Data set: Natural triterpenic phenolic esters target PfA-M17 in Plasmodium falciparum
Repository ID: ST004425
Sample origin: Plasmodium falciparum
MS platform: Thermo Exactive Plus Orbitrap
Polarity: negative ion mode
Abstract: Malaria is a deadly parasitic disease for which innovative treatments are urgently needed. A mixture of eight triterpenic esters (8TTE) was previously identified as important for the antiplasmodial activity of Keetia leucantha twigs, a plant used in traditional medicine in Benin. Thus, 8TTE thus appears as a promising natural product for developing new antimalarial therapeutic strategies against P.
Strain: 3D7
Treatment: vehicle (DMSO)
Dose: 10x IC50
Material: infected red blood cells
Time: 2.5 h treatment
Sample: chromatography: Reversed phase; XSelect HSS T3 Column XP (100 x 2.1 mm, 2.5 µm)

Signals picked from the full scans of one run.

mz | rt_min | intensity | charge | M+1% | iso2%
297.217 | 19.23 | 7.8e6 | 1 | 17 | -
357.238 | 19.23 | 5.9e6 | 1 | 20 | -
312.181 | 19.24 | 4.8e7 | 1 | 17 | 1
353.243 | 19.24 | 1.5e7 | 1 | 19 | -
348.264 | 19.24 | 1.5e7 | 1 | 23 | 2
373.269 | 19.24 | 4.7e6 | 1 | 22 | -
314.196 | 19.26 | 1.9e7 | 1 | 19 | -
328.211 | 19.26 | 1.7e7 | 1 | 19 | -
579.399 | 19.26 | 6.3e6 | 1 | 32 | 6
636.456 | 19.27 | 4.5e6 | 1 | 40 | 7
276.159 | 19.27 | 4.5e6 | 1 | 19 | -
595.394 | 19.28 | 1.9e7 | 1 | 36 | 5
318.182 | 19.28 | 1.6e7 | 1 | 18 | 33
595.503 | 19.28 | 1.2e7 | 1 | 36 | 7
342.227 | 19.29 | 1.5e8 | 1 | 20 | 2
282.206 | 19.29 | 6.9e7 | 1 | 17 | 1
565.420 | 19.29 | 7.0e6 | 1 | 37 | -
370.258 | 19.29 | 6.2e6 | 1 | 23 | -
510.389 | 19.29 | 4.5e6 | 1 | 31 | -
509.357 | 19.30 | 9.7e6 | 1 | 29 | 5
383.253 | 19.32 | 9.8e6 | 1 | 21 | -
499.373 | 19.32 | 6.9e6 | 1 | 28 | -
266.211 | 19.34 | 5.3e6 | 1 | 18 | -
294.217 | 19.34 | 4.4e6 | 1 | 15 | -
320.206 | 19.35 | 6.5e6 | - | - | -
360.238 | 19.35 | 3.0e7 | 1 | 20 | 2
341.243 | 19.36 | 5.5e7 | 1 | 20 | 2
399.321 | 19.36 | 2.6e7 | 1 | 24 | 3
281.222 | 19.36 | 2.1e7 | 1 | 17 | -
256.191 | 19.37 | 2.0e7 | 1 | 16 | -
265.227 | 19.38 | 1.5e7 | 1 | 18 | -
297.217 | 19.38 | 8.2e6 | 1 | 16 | -
380.242 | 19.38 | 7.4e6 | 1 | 23 | -
326.305 | 19.39 | 2.1e8 | - | - | -
300.217 | 19.39 | 7.8e6 | 1 | 18 | -
324.217 | 19.40 | 8.0e6 | 1 | 17 | -
653.617 | 19.41 | 8.7e6 | 1 | 46 | 10
650.472 | 19.41 | 7.0e6 | 1 | 37 | 5
367.258 | 19.42 | 2.4e8 | 1 | 22 | 2
327.308 | 19.42 | 5.2e7 | 1 | 9 | 1
